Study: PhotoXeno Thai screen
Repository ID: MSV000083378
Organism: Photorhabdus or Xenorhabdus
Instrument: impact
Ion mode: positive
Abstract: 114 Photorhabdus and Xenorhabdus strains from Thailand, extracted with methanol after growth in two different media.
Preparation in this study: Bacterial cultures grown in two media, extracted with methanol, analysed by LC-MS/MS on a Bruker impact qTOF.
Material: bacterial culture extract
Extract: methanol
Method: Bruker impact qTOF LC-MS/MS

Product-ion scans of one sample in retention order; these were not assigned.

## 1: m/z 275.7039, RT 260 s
114.0903 <100> 142.0855 <64> 213.1595 <26> 112.0859 <22> 225.1707 <13> 185.1646 <7> 115.0935 <6> 95.0590 <6>
143.0884 <5>

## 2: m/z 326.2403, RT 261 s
234.1057 <100> 152.9463 <71> 114.0904 <62> 173.0965 <50> 260.0865 <47> 139.0853 <46> 120.0798 <45> 186.0990 <41>
118.0638 <39> 146.0596 <38> 221.1273 <35> 174.0544 <33> 278.1857 <30> 278.0973 <28>

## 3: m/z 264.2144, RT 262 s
114.0904 <100> 142.0854 <57> 262.0971 <50> 222.0581 <25> 213.1597 <24> 124.0498 <17> 150.1293 <16> 185.1646 <15>
220.0888 <12> 176.0518 <12> 221.0928 <12> 202.1930 <10> 118.0642 <10> 164.0708 <8>

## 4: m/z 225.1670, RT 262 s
223.1452 <100> 135.0914 <93> 155.0602 <86> 108.0670 <83> 181.0958 <67> 177.1388 <66> 163.1234 <61> 145.9300 <55>
132.0811 <53> 133.0757 <52> 109.0738 <51> 105.0686 <49> 167.0648 <46> 113.9622 <44>

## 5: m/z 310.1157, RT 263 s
165.0657 <100> 183.0766 <22> 144.0431 <20> 114.0906 <12> 166.0685 <11> 130.0649 <8> 174.0916 <7> 129.0692 <7>
142.0849 <6> 139.0865 <6> 150.0898 <5> 137.0694 <5> 213.1596 <4> 133.0625 <4>

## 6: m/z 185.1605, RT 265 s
97.9664 <100> 127.0381 <82> 155.0338 <74> 128.9378 <68> 100.9319 <60> 118.9409 <56> 111.9841 <50> 110.0364 <43>
183.0928 <41> 153.0541 <32> 112.0138 <29> 106.0617 <28> 115.0533 <28> 123.0067 <28>

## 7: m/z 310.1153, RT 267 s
165.0660 <100> 183.0765 <24> 144.0436 <15> 166.0691 <7> 133.0632 <6> 174.0912 <6> 139.0863 <4> 129.0694 <4>
137.0707 <4> 157.0637 <3>

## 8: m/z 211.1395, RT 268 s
120.0799 <100> 103.0530 <35> 121.0830 <11> 104.0571 <4>

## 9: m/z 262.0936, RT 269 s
191.0850 <100> 114.0897 <85> 245.1283 <66> 192.0919 <63> 120.0789 <57> 220.0889 <57> 262.0967 <55> 145.0767 <40>
259.1454 <31> 105.8825 <29> 217.0776 <29> 157.0753 <24> 100.0383 <23> 168.0801 <23>

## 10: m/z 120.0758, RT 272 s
103.0537 <100> 105.0440 <36> 120.0779 <16> 95.0468 <10> 102.0471 <9> 106.0489 <9> 117.0568 <8> 104.0556 <8>
118.0645 <5>

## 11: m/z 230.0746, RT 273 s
135.0911 <100> 120.0814 <37> 181.0980 <30> 97.9894 <25> 183.0973 <24> 105.0687 <20> 144.0441 <20> 202.0774 <19>
155.0616 <18> 146.0586 <17> 132.1012 <16> 117.0559 <16> 125.0715 <16> 121.0732 <15>

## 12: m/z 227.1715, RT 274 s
224.1183 <100> 196.0870 <70> 120.0806 <62> 135.0905 <44> 142.0648 <40> 225.1215 <39> 97.9899 <25> 103.0523 <24>
132.1010 <24> 105.0680 <21> 145.9284 <19> 130.0633 <18> 172.1129 <18> 97.9666 <18>

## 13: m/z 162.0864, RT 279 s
120.0791 <100> 103.0531 <45> 115.0528 <15> 117.0544 <14> 144.0794 <12> 143.0592 <12> 104.0540 <10> 118.0394 <9>
105.0691 <8> 102.0449 <8> 110.9764 <7> 97.9677 <6> 130.0645 <5> 144.0647 <5>

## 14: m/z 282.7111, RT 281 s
114.0903 <100> 142.0856 <62> 112.0858 <21> 213.1596 <20> 221.0920 <18> 220.0883 <15> 128.1063 <14> 100.1109 <13>
244.2131 <11> 156.1017 <10> 227.1762 <9> 185.1647 <7> 239.1866 <6> 225.1710 <6>

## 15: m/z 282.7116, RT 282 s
114.0904 <100> 142.0856 <66> 213.1595 <26> 112.0860 <24> 220.0881 <17> 128.1062 <17> 100.1108 <17> 221.0921 <14>
156.1015 <13> 239.1864 <9> 227.1760 <9> 244.2131 <8> 185.1649 <7> 95.0590 <7>

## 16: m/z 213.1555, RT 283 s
122.0830 <100> 154.0710 <93> 211.1435 <93> 114.0912 <84> 183.1493 <72> 121.0753 <67> 149.1061 <61> 123.0903 <60>
98.0581 <60> 130.0642 <60> 163.1210 <51> 138.1297 <42> 112.0206 <40> 170.0255 <33>

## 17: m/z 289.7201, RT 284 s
100.1108 <100> 128.1064 <32> 156.1012 <20> 221.0920 <19> 227.1756 <12> 114.0901 <11> 112.0856 <11> 142.0852 <9>
101.1141 <7> 225.1705 <5> 199.1793 <3> 287.1479 <3>

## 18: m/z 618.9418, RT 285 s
574.2958 <100> 618.9485 <88> 366.2014 <53> 187.1046 <50> 367.1265 <41> 273.0735 <37> 577.2558 <37> 370.1707 <36>
512.0807 <36> 238.0711 <35> 213.1228 <34> 227.2169 <34> 332.0745 <34> 617.2970 <34>

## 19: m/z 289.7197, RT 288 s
100.1108 <100> 128.1062 <79> 156.1014 <40> 114.0904 <38> 142.0857 <27> 244.2129 <27> 112.0860 <18> 227.1765 <17>
101.1139 <7> 225.1706 <6> 129.1096 <6> 213.1596 <6> 185.1647 <6> 241.1914 <6>

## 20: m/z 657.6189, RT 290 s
159.0772 <100> 187.0712 <96> 657.6224 <89> 651.6174 <66> 288.1190 <65> 651.2829 <59> 651.9501 <59> 187.1065 <53>
653.3340 <40> 654.3411 <35> 187.1437 <31> 595.2679 <27> 383.1921 <27> 595.6019 <21>

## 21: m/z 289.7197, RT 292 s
100.1108 <100> 128.1061 <85> 156.1015 <56> 227.1757 <25> 112.0859 <24> 114.0905 <23> 142.0857 <19> 244.2130 <13>
239.1863 <11> 213.1594 <9> 185.1646 <8> 129.1096 <7> 101.1142 <7> 95.0588 <6>

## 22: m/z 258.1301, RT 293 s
110.0697 <100> 152.1062 <72> 194.1174 <43> 111.0422 <27> 95.0839 <25> 96.0433 <24> 191.1161 <23> 212.1282 <23>
129.0545 <20> 148.1119 <17> 164.0816 <16> 113.0580 <16> 122.0690 <15> 128.0692 <12>

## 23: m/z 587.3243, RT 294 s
585.2867 <100> 133.0853 <50> 99.0429 <22> 177.1110 <21> 155.0702 <18> 111.0433 <16> 174.0564 <7> 175.0963 <5>
131.0700 <5> 125.0580 <5> 134.0888 <4> 393.2115 <4> 129.0530 <4> 349.1867 <4>

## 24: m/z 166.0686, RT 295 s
95.0588 <100> 137.0231 <78> 116.0483 <44> 109.0275 <22> 112.0849 <17> 144.0442 <16> 138.0671 <15> 107.0597 <15>
117.0566 <15> 118.0637 <14> 107.0114 <13> 120.0800 <13> 104.9948 <12> 122.0823 <10>

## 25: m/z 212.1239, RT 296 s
110.0704 <100> 98.0591 <82> 183.1494 <45> 154.0730 <39> 95.0593 <35> 138.1261 <33> 95.0833 <29> 115.0536 <23>
96.0427 <22> 107.0817 <21> 109.1021 <19> 100.0735 <18> 103.0501 <18> 114.0905 <18>

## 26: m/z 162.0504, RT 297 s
143.0597 <100> 116.0485 <55> 144.0667 <41> 117.0559 <21> 95.0593 <16> 142.0515 <13> 120.0800 <8> 115.0539 <8>
144.0435 <8> 137.0241 <6> 145.0717 <6> 103.0527 <5> 118.0623 <5> 112.0854 <5>

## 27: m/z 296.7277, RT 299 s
100.1108 <100> 128.1060 <33> 156.1015 <19> 114.0906 <8> 227.1755 <8> 101.1143 <7> 112.0858 <7> 244.2133 <5>
142.0858 <5> 129.1096 <3>

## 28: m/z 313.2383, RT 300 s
298.0561 <100> 100.1107 <42> 270.0620 <34> 128.1061 <28> 224.0555 <19> 286.2242 <18> 142.0857 <17> 178.0677 <16>
114.0905 <16> 196.0422 <15> 111.0433 <14> 156.1022 <14> 311.1573 <14> 133.0856 <14>

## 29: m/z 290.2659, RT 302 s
142.0855 <100> 114.0903 <84> 227.1753 <63> 156.1012 <58> 100.1107 <46> 128.1063 <40> 112.0858 <38> 239.1867 <36>
258.2288 <27> 199.1802 <14> 213.1602 <13> 200.1278 <10> 185.1648 <9> 172.1333 <9>

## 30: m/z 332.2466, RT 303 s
142.0855 <100> 114.0903 <91> 326.2435 <44> 112.0858 <38> 213.1596 <35> 225.1708 <22> 185.1647 <18> 196.1331 <15>
220.1675 <13> 227.1751 <9> 327.2470 <8> 143.0889 <8> 95.0592 <8> 255.1704 <8>

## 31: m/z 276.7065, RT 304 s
220.0882 <100> 192.0932 <34> 205.1017 <16> 235.1113 <13> 203.0846 <11> 128.1067 <9> 100.1111 <7> 191.0860 <6>
114.0905 <5> 142.0856 <4> 204.0928 <4> 190.0772 <4> 202.0779 <4> 231.0820 <4>

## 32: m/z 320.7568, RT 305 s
220.1676 <100> 114.0902 <76> 142.0856 <71> 202.1911 <66> 213.1598 <65> 150.1291 <48> 196.1334 <48> 185.1646 <40>
276.7097 <30> 277.2115 <11> 227.1759 <9> 143.0890 <8> 164.1275 <8> 214.1631 <7>

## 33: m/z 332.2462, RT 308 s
142.0856 <100> 114.0903 <85> 326.2436 <49> 112.0859 <42> 213.1595 <38> 225.1707 <27> 185.1646 <18> 220.1677 <16>
196.1331 <14> 227.1752 <11> 327.2467 <9> 143.0888 <9> 255.1702 <8> 95.0592 <7>

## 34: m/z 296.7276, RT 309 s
100.1107 <100> 128.1061 <90> 156.1014 <55> 112.0858 <18> 114.0905 <17> 258.2289 <15> 142.0856 <12> 241.1925 <11>
239.1864 <11> 227.1754 <10> 129.1094 <7> 101.1142 <6> 95.0586 <5> 199.1808 <5>

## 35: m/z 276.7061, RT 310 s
220.0882 <100> 192.0928 <39> 205.1012 <18> 203.0857 <15> 235.1119 <14> 165.1021 <10> 110.0699 <8> 231.0815 <6>
95.0845 <6> 191.0857 <5> 127.0317 <5> 190.0764 <5> 97.0993 <4> 204.0942 <4>

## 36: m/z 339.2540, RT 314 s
142.0856 <100> 114.0903 <96> 112.0858 <62> 156.1014 <52> 128.1062 <49> 213.1595 <43> 100.1108 <40> 326.2438 <38>
225.1709 <37> 227.1753 <31> 210.1487 <23> 185.1648 <20> 95.0590 <12> 283.7180 <11>

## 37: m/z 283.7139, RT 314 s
220.0883 <100> 192.0932 <36> 221.0917 <19> 205.1007 <17> 203.0855 <16> 235.1117 <15> 191.0861 <7> 193.0986 <5>
204.0916 <5> 129.1013 <5> 165.1023 <5> 100.1110 <4> 95.0843 <4> 190.0766 <4>

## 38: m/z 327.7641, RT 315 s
100.1108 <100> 114.0904 <85> 142.0853 <73> 326.2433 <67> 227.1752 <67> 202.1914 <42> 213.1596 <34> 283.7173 <23>
185.1647 <23> 210.1488 <22> 150.1288 <21> 156.1011 <15> 157.1374 <13> 196.1329 <13>

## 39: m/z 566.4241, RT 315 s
340.2594 <100> 326.2423 <90> 142.0851 <72> 227.1740 <69> 114.0903 <67> 453.3411 <65> 213.1596 <65> 566.4251 <63>
210.1502 <57> 134.0252 <41> 196.1313 <40> 327.2483 <39> 129.1013 <36> 341.2620 <28>

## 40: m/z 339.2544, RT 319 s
142.0856 <100> 114.0903 <82> 100.1108 <56> 112.0859 <51> 227.1754 <41> 128.1061 <31> 156.1014 <29> 225.1708 <28>
213.1596 <25> 326.2438 <21> 185.1647 <19> 210.1488 <11> 95.0590 <9> 196.1330 <9>

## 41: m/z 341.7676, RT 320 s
142.0856 <100> 114.0903 <88> 100.1108 <55> 112.0858 <51> 340.2593 <38> 227.1753 <36> 128.1062 <31> 156.1014 <29>
213.1596 <27> 225.1707 <26> 326.2436 <23> 185.1647 <18> 210.1486 <12> 95.0591 <10>

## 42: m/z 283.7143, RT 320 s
183.0764 <100> 220.0881 <98> 192.0930 <36> 221.0920 <20> 205.1006 <16> 203.0854 <15> 235.1120 <14> 184.0786 <9>
263.1390 <8> 129.1013 <7> 204.0931 <7> 191.0854 <7> 193.0965 <5> 263.1048 <3>

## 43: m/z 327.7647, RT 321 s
100.1108 <100> 227.1754 <45> 114.0903 <37> 326.2440 <36> 142.0856 <30> 202.1911 <27> 213.1598 <21> 283.7173 <19>
157.1369 <18> 210.1489 <18> 185.1646 <17> 220.1681 <15> 128.1061 <14> 150.1288 <14>

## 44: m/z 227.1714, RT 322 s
119.0718 <100> 113.9619 <50> 95.0599 <48> 210.1298 <47> 202.0775 <42> 97.9674 <38> 129.1020 <35> 100.9308 <33>
95.0852 <32> 103.0523 <31> 128.1077 <29> 118.0636 <29> 132.0783 <28> 110.0691 <28>

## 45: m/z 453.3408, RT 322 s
114.0909 <100> 142.0861 <89> 339.2568 <74> 227.1752 <72> 100.1106 <59> 340.2574 <50> 128.1061 <46> 112.0849 <45>
293.0258 <39> 326.2442 <37> 140.0692 <34> 129.1037 <30> 185.1659 <28> 210.1489 <27>

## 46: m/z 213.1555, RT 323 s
98.0591 <100> 152.1060 <73> 96.0435 <49> 129.1029 <48> 114.0912 <43> 154.0718 <40> 211.1427 <40> 95.0833 <36>
153.0639 <31> 126.0035 <31> 138.1267 <31> 191.1187 <27> 155.0610 <26> 126.0900 <24>

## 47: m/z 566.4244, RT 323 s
134.0262 <100> 326.2412 <44> 129.1009 <41> 366.0809 <39> 142.0848 <30> 210.1491 <26> 412.0876 <24> 564.9169 <23>
256.0784 <22> 196.1327 <19> 302.0798 <18> 227.1754 <17> 135.0293 <17> 340.2588 <17>

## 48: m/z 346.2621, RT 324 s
100.1108 <100> 128.1060 <80> 156.1013 <61> 142.0856 <41> 114.0904 <41> 112.0859 <37> 340.2592 <28> 225.1706 <20>
227.1756 <18> 213.1596 <15> 185.1648 <14> 210.1486 <11> 234.1832 <9> 269.1857 <8>

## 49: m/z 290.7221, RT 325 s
188.1100 <100> 118.0643 <22> 103.0200 <21> 120.0468 <19> 100.1111 <15> 144.0451 <15> 216.1051 <13> 189.1129 <10>
211.1437 <9> 190.1059 <9> 95.0836 <8> 101.0041 <8> 129.1023 <8> 147.0111 <7>

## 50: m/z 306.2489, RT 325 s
100.1106 <100> 128.1060 <78> 258.2285 <47> 156.1015 <42> 241.0428 <18> 241.1953 <9> 114.0915 <8> 199.1809 <7>
160.0220 <7> 285.0332 <7> 129.1091 <7> 141.1127 <6> 101.1135 <6> 139.0859 <6>

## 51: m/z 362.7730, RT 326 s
142.0857 <100> 114.0905 <77> 213.1592 <42> 286.2237 <39> 133.0854 <38> 326.2434 <31> 185.1648 <25> 129.1010 <16>
102.0663 <13> 362.7758 <12> 100.1105 <11> 124.0798 <11> 177.1123 <11> 155.0989 <10>

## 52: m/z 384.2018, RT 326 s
346.2648 <100> 112.0859 <87> 142.0854 <82> 100.1106 <81> 213.1597 <78> 225.1712 <63> 156.1016 <59> 128.1062 <53>
340.2589 <52> 346.7671 <50> 326.2433 <45> 114.0899 <44> 227.1751 <37> 384.2042 <36>

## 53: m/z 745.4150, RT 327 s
745.4174 <100> 346.2669 <13> 346.7700 <8> 340.2597 <4> 741.3831 <3> 133.0832 <3> 741.4296 <3> 188.1094 <3>
742.3873 <3> 112.0858 <2> 234.1850 <2> 185.1670 <2> 100.1137 <2> 177.1128 <2>

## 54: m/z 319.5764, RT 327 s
128.1063 <100> 156.1002 <84> 129.1016 <77> 316.1633 <62> 313.9062 <59> 95.0841 <50> 118.0689 <47> 100.1122 <42>
109.0998 <35> 147.1123 <31> 104.0525 <29> 300.2386 <28> 114.0898 <27> 120.0788 <27>

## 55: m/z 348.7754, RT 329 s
100.1108 <100> 142.0855 <80> 114.0903 <72> 128.1061 <70> 156.1013 <67> 112.0858 <58> 340.2592 <35> 227.1753 <33>
225.1707 <28> 213.1596 <17> 210.1487 <16> 199.1803 <15> 185.1646 <13> 234.1832 <12>

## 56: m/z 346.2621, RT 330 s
100.1107 <100> 142.0855 <87> 114.0902 <72> 156.1012 <67> 128.1061 <65> 112.0858 <59> 340.2591 <38> 227.1753 <37>
225.1706 <27> 213.1595 <17> 210.1486 <16> 199.1802 <16> 234.1832 <13> 241.1909 <12>

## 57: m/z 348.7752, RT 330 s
100.1108 <100> 142.0856 <83> 114.0903 <73> 128.1062 <62> 156.1014 <61> 112.0859 <55> 227.1754 <37> 340.2593 <36>
225.1707 <24> 213.1597 <16> 199.1804 <15> 210.1487 <15> 185.1647 <12> 239.1866 <11>

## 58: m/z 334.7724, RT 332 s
100.1108 <100> 114.0903 <24> 227.1754 <23> 142.0856 <23> 234.1829 <17> 202.1911 <16> 128.1060 <14> 290.7248 <14>
210.1489 <13> 156.1013 <13> 326.2435 <11> 216.2065 <8> 199.1802 <7> 213.1592 <7>

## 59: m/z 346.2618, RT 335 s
100.1107 <100> 142.0856 <69> 114.0903 <56> 156.1013 <55> 112.0858 <50> 128.1061 <49> 340.2592 <46> 227.1753 <39>
239.1865 <23> 210.1486 <18> 213.1595 <16> 185.1645 <15> 241.1912 <10> 290.7255 <10>

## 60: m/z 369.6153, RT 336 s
142.0856 <100> 129.1016 <59> 340.2589 <50> 363.9476 <49> 114.0904 <48> 286.2235 <46> 213.1599 <43> 326.2440 <37>
156.1013 <36> 100.1111 <34> 227.1757 <31> 185.1650 <25> 128.1059 <24> 365.9480 <23>

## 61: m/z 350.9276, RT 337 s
100.1108 <100> 156.1013 <70> 112.0859 <45> 128.1062 <42> 241.1911 <40> 225.1706 <35> 142.0856 <34> 227.1754 <20>
114.0903 <18> 297.7335 <18> 199.1803 <16> 224.1641 <10> 269.1859 <10> 348.7785 <8>

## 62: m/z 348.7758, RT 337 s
100.1108 <100> 128.1062 <60> 156.1014 <57> 112.0858 <41> 142.0855 <40> 114.0903 <33> 227.1754 <22> 241.1912 <19>
225.1708 <18> 340.2594 <15> 199.1804 <13> 210.1487 <10> 239.1867 <9> 95.0590 <8>

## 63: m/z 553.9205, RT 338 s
288.0701 <100> 553.9242 <18> 364.9467 <14> 365.2806 <11> 289.0725 <10> 290.0666 <8> 133.0852 <5> 423.7966 <5>
129.1003 <5> 546.9142 <5> 156.1012 <4> 132.1013 <4> 547.4161 <4>

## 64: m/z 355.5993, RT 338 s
100.1108 <100> 156.1014 <69> 112.0859 <42> 353.2733 <41> 128.1062 <41> 241.1912 <29> 225.1708 <27> 142.0856 <27>
227.1756 <23> 340.2595 <19> 297.7335 <17> 199.1804 <17> 353.7749 <15> 114.0904 <13>

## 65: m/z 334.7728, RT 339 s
100.1107 <100> 129.1018 <46> 327.2482 <22> 128.1065 <18> 227.1751 <17> 156.1013 <15> 114.0899 <15> 142.0855 <14>
321.2440 <14> 257.1978 <13> 321.7377 <11> 332.9234 <11> 95.0841 <10> 130.0855 <9>

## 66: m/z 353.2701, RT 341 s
100.1107 <100> 156.1013 <59> 128.1061 <57> 112.0858 <36> 142.0855 <21> 114.0903 <18> 340.2592 <18> 227.1754 <17>
239.1864 <14> 241.1910 <12> 224.1642 <11> 199.1803 <10> 225.1703 <9> 297.7331 <7>

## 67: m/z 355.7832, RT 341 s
100.1108 <100> 156.1014 <59> 128.1061 <58> 112.0859 <35> 142.0856 <22> 114.0904 <20> 354.2751 <19> 340.2595 <18>
227.1755 <17> 239.1865 <15> 241.1911 <11> 224.1645 <10> 199.1803 <10> 225.1704 <8>

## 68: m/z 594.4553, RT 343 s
133.0851 <100> 309.1787 <70> 129.1015 <30> 142.0849 <30> 326.2432 <26> 177.1129 <26> 100.1109 <26> 227.1745 <24>
224.1632 <24> 276.7083 <23> 114.0899 <22> 340.2600 <22> 333.2558 <21> 225.1699 <20>

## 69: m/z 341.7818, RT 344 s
100.1106 <100> 340.2590 <19> 128.1064 <15> 156.1013 <13> 234.1832 <13> 216.2063 <11> 142.0854 <11> 114.0904 <10>
297.7336 <8> 227.1751 <8> 241.1914 <7> 210.1486 <7> 101.1143 <7> 224.1641 <7>

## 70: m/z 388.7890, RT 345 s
142.0855 <100> 326.2433 <68> 114.0902 <49> 276.7095 <38> 112.0858 <36> 220.1674 <33> 213.1594 <28> 333.2513 <28>
225.1706 <27> 340.2591 <20> 196.1329 <19> 185.1646 <18> 255.1701 <18> 227.1750 <16>

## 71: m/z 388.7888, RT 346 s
142.0856 <100> 326.2437 <70> 114.0904 <47> 276.7097 <39> 112.0859 <36> 220.1676 <34> 333.2519 <30> 225.1707 <28>
213.1596 <27> 340.2595 <20> 196.1331 <19> 227.1753 <18> 185.1648 <18> 255.1704 <18>

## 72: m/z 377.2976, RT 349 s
142.0857 <100> 100.1109 <99> 114.0903 <73> 128.1065 <67> 156.1016 <66> 129.1018 <47> 286.2235 <44> 276.7097 <42>
326.2439 <40> 227.1749 <38> 213.1593 <35> 340.2591 <35> 185.1645 <34> 220.1680 <32>

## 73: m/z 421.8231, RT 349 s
406.2975 <100> 396.2937 <44> 129.1014 <29> 401.9596 <26> 406.9659 <25> 412.3004 <20> 400.2946 <18> 391.9567 <15>
396.9617 <12> 370.2902 <10> 421.8257 <9> 407.2992 <9> 402.2937 <9> 400.9596 <8>

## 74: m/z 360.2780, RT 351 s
100.1107 <100> 156.1013 <58> 128.1061 <53> 112.0858 <29> 354.2750 <22> 241.1911 <19> 239.1864 <17> 224.1643 <14>
199.1803 <10> 227.1754 <8> 101.1140 <7> 304.7411 <6> 95.0590 <5> 360.2809 <5>

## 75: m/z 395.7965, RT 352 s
142.0855 <100> 340.2594 <95> 100.1108 <92> 283.7175 <55> 112.0859 <54> 326.2436 <53> 114.0903 <52> 227.1753 <47>
156.1014 <43> 225.1708 <41> 213.1597 <32> 220.1675 <25> 128.1062 <23> 185.1647 <21>

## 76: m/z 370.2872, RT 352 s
370.2901 <100> 364.2866 <22> 129.1014 <11> 364.9534 <6> 294.8922 <5> 257.1970 <4> 358.9453 <3> 295.2262 <3>
312.2894 <2> 365.2879 <2> 289.2173 <1> 97.0999 <1> 368.2665 <1> 294.2784 <1>

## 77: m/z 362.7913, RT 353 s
100.1107 <100> 156.1013 <54> 128.1061 <51> 112.0858 <26> 354.2748 <21> 241.1908 <17> 239.1864 <16> 224.1643 <13>
199.1805 <9> 227.1753 <9> 101.1141 <6> 304.7410 <5> 95.0590 <4> 283.2016 <4>

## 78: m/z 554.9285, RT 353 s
554.9310 <100> 129.1015 <7> 385.2923 <5> 257.1974 <3> 546.4205 <2> 370.2899 <2> 545.9268 <2> 312.2896 <2>
547.9210 <1> 385.7936 <1> 548.4226 <1> 546.9199 <1> 513.3848 <1> 427.8271 <1>

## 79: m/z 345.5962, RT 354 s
100.1108 <100> 304.7409 <28> 241.1910 <28> 216.2072 <21> 224.1644 <12> 156.1008 <11> 305.2430 <10> 227.1753 <7>
164.1455 <7> 199.1806 <7> 128.1066 <6> 129.1016 <6> 101.1137 <5>

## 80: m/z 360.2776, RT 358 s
100.1108 <100> 156.1015 <52> 128.1062 <48> 112.0859 <23> 354.2749 <20> 241.1913 <17> 239.1867 <15> 224.1644 <9>
199.1803 <9> 227.1755 <9> 142.0858 <7> 114.0905 <7> 101.1141 <7> 258.2285 <5>

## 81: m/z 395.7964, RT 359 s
142.0855 <100> 326.2435 <68> 114.0903 <54> 340.2594 <50> 112.0859 <39> 227.1754 <38> 283.7175 <34> 213.1596 <31>
100.1108 <28> 225.1707 <25> 156.1013 <25> 185.1646 <21> 255.1702 <15> 210.1488 <14>

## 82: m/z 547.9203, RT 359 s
547.9230 <100> 133.0850 <11> 129.1016 <7> 166.0900 <6> 144.0762 <5> 188.1027 <5> 378.2835 <5> 539.4142 <4>
177.1116 <4> 538.9188 <4> 312.2897 <3> 257.1978 <3> 365.9511 <2> 232.1299 <2>

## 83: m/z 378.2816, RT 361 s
100.1108 <100> 156.1016 <42> 128.1064 <28> 118.0675 <24> 129.1017 <21> 142.0862 <18> 128.0808 <15> 364.9311 <14>
114.0904 <13> 227.1753 <13> 112.0863 <13> 368.2906 <11> 224.1643 <11> 231.1523 <11>

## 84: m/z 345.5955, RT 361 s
326.2326 <100> 100.1109 <89> 316.2284 <51> 332.2352 <48> 129.1013 <45> 320.2203 <24> 305.2087 <24> 241.1914 <24>
326.9006 <21> 216.2072 <15> 316.8966 <14> 156.1014 <14> 304.7411 <12> 95.0845 <12>

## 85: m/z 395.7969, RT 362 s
142.0855 <100> 326.2437 <67> 340.2594 <58> 114.0903 <47> 112.0858 <40> 276.7097 <35> 220.1676 <30> 227.1752 <28>
213.1596 <25> 239.1865 <23> 100.1108 <20> 185.1646 <17> 196.1331 <16> 340.7609 <13>

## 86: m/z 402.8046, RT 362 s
100.1108 <100> 340.2594 <42> 156.1013 <38> 227.1754 <35> 142.0857 <34> 112.0859 <31> 290.7254 <31> 347.2675 <26>
225.1709 <23> 128.1062 <21> 114.0905 <17> 354.2751 <16> 210.1486 <16> 213.1597 <11>

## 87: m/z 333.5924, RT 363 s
171.1493 <100> 260.1966 <83> 129.1015 <67> 147.1123 <66> 327.9207 <63> 199.1440 <57> 328.2543 <48> 213.1594 <47>
185.1644 <39> 321.9158 <33> 130.0855 <29> 321.7370 <20> 323.9176 <17> 322.2481 <17>

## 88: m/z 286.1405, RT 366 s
129.1014 <100> 95.0843 <22> 130.0854 <15> 275.2076 <14> 144.0440 <13> 101.1061 <13> 257.1970 <11> 147.1126 <10>
109.1000 <8> 130.1044 <6> 205.1330 <5> 105.0687 <5> 121.0639 <4> 222.1603 <4>

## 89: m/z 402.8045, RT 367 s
100.1108 <100> 142.0856 <68> 156.1014 <57> 340.2595 <45> 112.0860 <42> 326.2438 <41> 114.0904 <36> 227.1755 <34>
347.2675 <34> 128.1063 <32> 290.7255 <31> 225.1708 <26> 213.1597 <25> 354.2752 <20>

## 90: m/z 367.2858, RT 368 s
100.1108 <100> 156.1015 <33> 128.1062 <31> 112.0859 <13> 241.1914 <9> 239.1867 <8> 224.1645 <7> 101.1142 <6>
248.1991 <5> 258.2289 <5> 213.1963 <4> 354.2755 <3> 199.1805 <3>

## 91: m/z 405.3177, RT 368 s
100.1108 <100> 142.0856 <79> 156.1014 <52> 340.2593 <44> 112.0859 <43> 114.0903 <43> 326.2437 <39> 227.1754 <38>
347.2676 <32> 128.1062 <31> 354.2750 <25> 290.7254 <23> 213.1597 <22> 283.7176 <21>
